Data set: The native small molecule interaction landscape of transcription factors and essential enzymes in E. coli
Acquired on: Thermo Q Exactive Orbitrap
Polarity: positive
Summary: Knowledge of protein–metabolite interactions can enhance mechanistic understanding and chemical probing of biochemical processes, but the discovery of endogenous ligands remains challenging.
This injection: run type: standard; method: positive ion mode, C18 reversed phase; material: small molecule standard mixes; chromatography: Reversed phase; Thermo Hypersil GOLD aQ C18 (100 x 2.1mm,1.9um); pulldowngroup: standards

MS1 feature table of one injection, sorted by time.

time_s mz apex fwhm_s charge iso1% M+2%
7 406.792 3.9e4 15 - - -
8 408.788 1.9e5 15 - - -
8 327.863 1.1e5 21 - - -
8 371.772 4.3e4 19 - - -
8 351.839 3.7e4 19 - - -
8 271.858 3.3e4 21 - - -
8 206.868 2.5e4 9 - - -
9 196.933 2.4e5 22 - - -
9 379.834 1.1e5 16 - - -
9 277.881 1.1e5 12 - - -
9 262.894 1.1e5 21 - - -
9 279.917 9.2e4 17 - - -
9 179.000 8.2e4 19 - - -
9 494.733 6.7e4 14 - - -
9 256.960 6.5e4 20 - - -
9 230.890 6.3e4 14 - - -
9 404.793 6.0e4 10 - - -
9 365.855 5.4e4 17 - - -
9 288.867 5.4e4 18 - - -
9 281.876 5.3e4 16 - - -
9 261.881 5.3e4 8 - - -
9 272.917 5.2e4 22 - - -
9 213.886 5.2e4 21 - - -
9 290.889 4.9e4 19 - - -
9 240.891 4.6e4 16 - - -
9 371.845 4.5e4 19 - - -
9 230.995 4.3e4 21 - - -
9 177.949 4.0e4 14 - - -
9 174.962 4.0e4 12 - - -
9 260.898 4.0e4 20 - - -
9 309.944 3.8e4 13 - - -
9 469.775 3.6e4 16 - - -
9 380.803 3.4e4 10 - - -
9 329.178 3.4e4 20 - - -
9 436.820 3.3e4 14 - - -
9 307.913 3.3e4 19 - - -
9 234.911 3.3e4 13 - - -
9 245.011 3.2e4 18 - - -
9 416.816 3.2e4 6 - - -
9 285.882 3.0e4 21 - - -
9 235.881 2.9e4 8 - - -
9 176.968 2.8e4 18 - - -
9 189.005 2.7e4 19 - - -
9 341.842 2.6e4 20 - - -
9 497.770 2.6e4 8 - - -
9 210.936 2.4e4 19 - - -
10 150.969 2.2e5 14 - - -
10 253.881 2.1e5 17 - - -
10 201.865 2.0e5 12 - - -
10 254.844 2.0e5 14 - - -
10 179.880 1.9e5 9 - - -
10 162.969 1.6e5 21 - - -
10 206.995 1.2e5 21 - - -
10 245.865 1.1e5 8 - - -
10 342.886 1.1e5 8 - - -
10 293.896 1.0e5 16 - - -
10 367.822 1.0e5 9 - - -
10 195.875 1.0e5 14 - - -
10 334.808 8.7e4 10 - - -
10 265.901 8.6e4 17 - - -
10 393.850 8.4e4 21 - - -
10 377.806 8.3e4 14 - - -
10 198.854 8.2e4 23 - - -
10 177.865 8.2e4 13 - - -
10 205.016 8.1e4 18 - - -
10 263.902 7.7e4 10 - - -
10 256.841 7.0e4 13 - - -
10 335.806 6.9e4 9 - - -
10 176.951 6.4e4 15 - - -
10 519.241 5.8e4 19 - - -
10 291.897 5.1e4 12 - - -
10 236.834 5.0e4 14 - - -
10 420.809 5.0e4 16 - - -
10 209.883 4.7e4 10 - - -
10 202.964 4.4e4 24 - - -
10 322.880 4.0e4 7 - - -
10 203.000 3.7e4 16 - - -
10 225.927 3.7e4 19 - - -
10 251.886 3.6e4 14 - - -
10 466.788 3.5e4 7 - - -
10 233.011 3.4e4 20 - - -
10 395.818 3.3e4 7 - - -
10 362.793 3.3e4 13 - - -
10 188.959 3.2e4 20 - - -
10 491.209 3.2e4 19 - - -
10 465.752 3.1e4 8 - - -
10 159.969 3.0e4 19 - - -
10 383.188 2.9e4 19 - - -
10 159.956 2.7e4 11 - - -
10 453.731 2.6e4 5 - - -
10 540.741 2.5e4 13 - - -
10 378.814 2.4e4 5 - - -
10 251.021 2.4e4 18 - - -
10 354.912 2.0e4 6 - - -
11 192.972 2.5e5 23 1 15 -
11 254.889 2.4e5 15 - - -
11 172.990 2.4e5 12 - - -
11 244.867 2.2e5 9 - - -
11 286.870 2.0e5 17 - - -
11 172.862 2.0e5 9 - - -
11 400.801 2.0e5 14 1 17 15
11 206.917 1.9e5 15 - - -
11 422.804 1.9e5 17 1 20 -
11 207.876 1.7e5 17 - - -
11 162.878 1.5e5 10 - - -
11 240.939 1.5e5 20 - - -
11 284.894 1.5e5 23 - - -
11 308.936 1.4e5 20 - - -
11 295.928 1.3e5 17 - - -
11 222.932 1.3e5 22 - - -
11 467.747 1.2e5 10 1 23 22
11 316.797 1.2e5 9 - - -
11 206.888 1.2e5 13 - - -
11 481.726 1.2e5 10 - - -
11 219.876 1.2e5 18 - - -
11 159.946 1.2e5 24 - - -
11 268.904 1.1e5 12 - - -
11 276.910 1.1e5 14 - - -
11 418.811 1.0e5 16 - - -
11 379.805 1.0e5 12 - - -
11 424.777 9.6e4 10 - - -
11 235.871 9.3e4 16 - - -
11 225.886 8.8e4 20 - - -
11 361.795 8.5e4 12 - - -
11 326.848 8.1e4 15 - - -
11 330.793 7.9e4 12 - - -
11 256.906 7.9e4 24 - - -
11 240.909 7.7e4 13 - - -
11 190.964 7.1e4 21 - - -
11 207.886 7.0e4 10 - - -
11 250.894 7.0e4 13 - - -
11 347.816 6.9e4 13 - - -
11 294.903 6.7e4 9 - - -
11 222.899 6.5e4 10 - - -
11 363.827 6.5e4 14 - - -
11 495.741 6.5e4 9 - - -
11 313.848 6.4e4 18 - - -
11 249.042 6.4e4 18 - - -
11 306.920 6.3e4 10 - - -
11 295.902 5.9e4 9 - - -
11 257.905 5.7e4 25 - - -
11 480.768 5.6e4 10 - - -
11 234.883 5.5e4 10 - - -
11 395.849 5.4e4 21 - - -
11 450.777 5.4e4 10 - - -
11 332.841 5.2e4 12 - - -
11 317.795 5.1e4 9 - - -
11 266.911 5.0e4 21 - - -
11 408.825 5.0e4 17 - - -
11 236.948 5.0e4 21 - - -
11 188.877 5.0e4 9 - - -
11 189.876 4.7e4 9 - - -
11 351.850 4.6e4 15 - - -
11 277.891 4.6e4 9 - - -
11 350.819 4.5e4 7 - - -
11 276.893 4.4e4 13 - - -
11 402.830 4.4e4 14 - - -
11 232.975 4.3e4 19 - - -
11 354.769 4.3e4 13 - - -
11 189.865 4.3e4 12 - - -
11 188.985 4.3e4 16 - - -
11 399.804 4.2e4 14 - - -
11 323.879 4.1e4 12 - - -
11 216.874 4.0e4 12 - - -
11 195.896 3.9e4 15 - - -
11 386.821 3.9e4 13 - - -
11 451.776 3.9e4 8 - - -
11 425.864 3.9e4 20 - - -
11 161.870 3.7e4 12 - - -
11 194.961 3.7e4 21 - - -
11 341.879 3.6e4 13 - - -
11 353.806 3.5e4 14 - - -
11 333.839 3.5e4 7 - - -
11 479.731 3.4e4 7 - - -
11 266.926 3.4e4 16 - - -
11 302.798 3.4e4 11 - - -
11 348.814 3.3e4 7 - - -
11 509.721 3.3e4 8 - - -
11 552.697 3.2e4 5 - - -
11 308.837 3.2e4 4 - - -
11 210.972 3.2e4 19 - - -
11 512.751 3.2e4 12 - - -
11 267.871 3.2e4 20 - - -
11 449.736 3.2e4 6 - - -
11 422.841 2.9e4 16 - - -
11 364.798 2.9e4 8 - - -
11 369.209 2.8e4 18 - - -
11 257.888 2.8e4 5 - - -
11 541.705 2.7e4 8 - - -
11 256.888 2.7e4 20 - - -
11 241.909 2.5e4 5 - - -
11 273.855 2.5e4 19 - - -
11 177.885 2.5e4 5 - - -
11 216.889 2.5e4 8 - - -
11 250.933 2.5e4 18 - - -
11 268.860 2.4e4 8 - - -
11 188.896 2.3e4 20 - - -
12 248.901 2.2e5 21 - - -
12 164.985 2.0e5 15 - - -
12 202.873 1.5e5 15 1 25 -
12 314.855 1.3e5 17 - - -
12 340.897 1.3e5 22 - - -
12 274.897 1.3e5 23 - - -
12 266.938 1.3e5 20 - - -
12 196.920 1.3e5 21 - - -
12 220.884 1.1e5 20 - - -
12 274.851 1.1e5 22 - - -
12 286.879 1.0e5 13 - - -
12 268.934 9.8e4 22 - - -
12 223.931 9.3e4 24 - - -
12 268.869 9.2e4 12 - - -
12 203.881 9.2e4 18 - - -
12 350.852 9.0e4 15 - - -
12 464.723 7.9e4 9 - - -
12 496.713 7.1e4 8 - - -
12 324.852 6.9e4 17 - - -
12 284.931 6.8e4 21 - - -
12 249.886 6.5e4 16 - - -
12 159.982 6.2e4 21 - - -
12 215.902 6.1e4 20 - - -
12 168.938 5.7e4 16 - - -
12 209.891 5.6e4 20 - - -
12 348.803 5.5e4 13 - - -
12 440.822 5.3e4 13 - - -
12 290.926 5.1e4 14 - - -
12 204.889 5.0e4 18 - - -
12 468.817 5.0e4 14 - - -
12 398.806 4.9e4 13 - - -
12 230.868 4.9e4 20 - - -
12 394.808 4.8e4 13 - - -
12 266.974 4.8e4 16 - - -
12 229.449 4.3e4 15 - - -
12 234.899 4.0e4 20 - - -
12 306.842 3.9e4 13 - - -
12 222.459 3.8e4 16 - - -
12 316.856 3.6e4 14 - - -
12 465.780 3.6e4 14 - - -
12 364.835 3.5e4 9 - - -
12 225.897 3.5e4 13 - - -
12 210.948 3.5e4 20 - - -
12 366.864 3.4e4 12 - - -
12 194.904 3.4e4 16 - - -
12 206.988 3.3e4 20 - - -
12 214.874 3.2e4 13 - - -
12 335.795 3.2e4 6 - - -
12 355.871 3.1e4 20 - - -
12 198.952 2.9e4 19 - - -
12 211.907 2.8e4 8 - - -
12 177.967 2.7e4 20 - - -
12 198.928 2.7e4 20 - - -
12 179.946 2.7e4 16 - - -
12 199.891 2.6e4 7 - - -
12 323.923 2.5e4 8 - - -
12 502.754 2.5e4 11 - - -
12 232.923 2.5e4 13 - - -
12 222.945 2.4e4 8 - - -
12 340.799 2.3e4 7 - - -
13 368.891 1.9e5 22 - - -
13 262.931 5.6e4 11 - - -
13 350.881 4.6e4 21 - - -
13 192.962 4.5e4 20 - - -
13 411.849 4.1e4 18 - - -
13 218.995 2.7e4 18 - - -
13 320.809 2.6e4 14 - - -
13 202.912 2.5e4 21 - - -
13 366.814 2.2e4 10 - - -
13 234.019 2.0e4 16 - - -
14 302.905 2.5e5 22 - - -
14 383.866 1.1e5 22 - - -
14 384.819 5.1e4 17 - - -
14 270.859 4.8e4 21 - - -
14 244.885 4.1e4 22 - - -
14 259.901 3.6e4 21 - - -
14 178.957 3.1e4 20 - - -
14 215.452 3.1e4 17 - - -
14 397.881 2.9e4 19 - - -
14 303.904 2.4e4 20 - - -
14 170.914 2.4e4 21 - - -
15 221.884 2.7e4 14 - - -
16 216.920 2.7e4 15 - - -
16 244.860 2.2e4 19 - - -
18 192.976 4.6e4 21 - - -
18 219.967 2.5e4 23 - - -
18 408.027 2.3e4 11 - - -
18 281.248 2.3e4 11 - - -
18 187.009 2.0e4 10 - - -
18 151.097 2.0e4 11 - - -
18 220.975 1.7e4 8 - - -
19 388.886 4.5e4 24 - - -
19 322.886 4.4e4 22 - - -
19 312.889 2.9e4 20 - - -
19 189.034 1.9e4 12 - - -
20 453.860 2.9e4 13 - - -
20 300.202 2.1e4 10 - - -
20 371.228 2.0e4 12 - - -
20 312.902 1.9e4 8 - - -
20 267.144 1.8e4 7 - - -
20 354.912 1.6e4 7 - - -
21 222.975 2.1e4 10 - - -
21 222.000 1.7e4 7 - - -
22 214.931 8.2e4 22 - - -
22 183.912 1.9e4 11 - - -
22 165.015 1.9e4 9 - - -
23 271.910 3.0e4 11 - - -
23 274.909 2.0e4 11 - - -
24 372.868 4.1e4 23 - - -
24 315.913 1.9e4 10 - - -
24 179.030 1.8e4 10 - - -
25 342.893 4.2e4 12 - - -
26 180.902 2.2e5 3 - - -
26 179.903 1.9e5 3 - - -
26 154.908 1.3e5 4 - - -
26 208.955 3.1e4 5 - - -
26 194.966 2.9e4 10 - - -
27 156.077 1.9e5 5 - - -
27 261.131 1.7e5 4 - - -
27 171.063 1.4e5 4 - - -
27 245.100 8.3e4 4 - - -
27 242.894 5.5e4 3 - - -
27 299.879 4.7e4 5 - - -
28 396.035 2.5e5 5 - - -
28 438.046 2.3e5 5 - - -
28 174.969 2.2e5 4 - - -
28 349.071 1.7e5 4 - - -
28 441.053 1.5e5 4 - - -
28 248.968 1.2e5 7 - - -
29 277.001 2.5e5 5 - - -
29 261.977 1.5e5 5 - - -
29 228.045 1.1e5 3 - - -
30 151.062 1.2e5 6 - - -
30 409.030 1.1e5 4 - - -
31 377.067 2.5e5 4 - - -
31 250.924 2.4e5 5 - - -
31 290.948 2.2e5 3 - - -
31 188.925 1.7e5 7 - - -
31 440.051 1.5e5 4 - - -
31 185.973 1.1e5 4 - - -
31 166.922 9.5e4 6 - - -
31 247.963 7.3e4 10 - - -
32 190.946 2.5e5 7 - - -
32 174.951 2.5e5 7 - - -
32 155.991 2.4e5 5 - - -
32 394.075 2.4e5 5 - - -
32 227.957 2.4e5 4 - - -
32 262.972 2.4e5 5 - - -
32 296.987 2.3e5 9 - - -
32 277.949 2.3e5 6 - - -
32 263.971 2.3e5 5 - - -
32 295.969 2.2e5 6 - - -
32 214.970 2.2e5 9 - - -
32 177.051 2.2e5 6 - - -
32 357.036 2.2e5 4 - - -
32 349.987 2.1e5 4 - - -
32 271.965 2.1e5 6 - - -
32 356.885 2.0e5 7 - - -
32 291.032 2.0e5 4 - - -
32 385.989 1.9e5 4 - - -
32 218.013 1.9e5 7 - - -
32 318.905 1.9e5 16 - - -
32 340.871 1.8e5 11 - - -
32 214.950 1.8e5 9 - - -
32 263.955 1.8e5 7 - - -
32 265.967 1.7e5 5 - - -
32 354.958 1.7e5 6 - - -
32 263.934 1.6e5 5 - - -
32 347.982 1.6e5 5 - - -
32 204.496 1.6e5 6 - - -
32 238.959 1.5e5 12 - - -
32 161.944 1.4e5 6 - - -
32 268.960 1.4e5 6 - - -
32 267.963 1.4e5 7 - - -
32 185.993 1.4e5 4 - - -
32 350.893 1.3e5 4 - - -
32 168.484 1.1e5 4 - - -
32 452.933 1.1e5 7 - - -
32 337.885 1.0e5 6 - - -
32 199.004 9.5e4 7 - - -
32 400.911 9.3e4 5 - - -
32 171.904 9.3e4 6 - - -
32 217.955 9.1e4 6 - - -
32 324.945 8.8e4 7 - - -
32 183.496 8.3e4 4 - - -
32 290.973 6.6e4 4 - - -
33 160.497 2.4e5 6 - - -
33 336.877 2.3e5 9 - - -
33 323.945 2.2e5 7 - - -
33 410.023 1.8e5 3 - - -
33 319.002 1.8e5 9 - - -
33 278.871 1.6e5 9 - - -
33 355.895 1.5e5 11 - - -
33 428.907 1.4e5 5 - - -
33 259.024 1.2e5 7 - - -
33 414.890 1.1e5 6 - - -
33 265.953 1.1e5 7 - - -
33 332.883 1.1e5 9 - - -
33 186.943 1.1e5 5 - - -
33 230.966 1.0e5 4 - - -
33 182.977 1.0e5 9 - - -
33 577.824 9.8e4 5 - - -
33 351.940 8.8e4 6 - - -
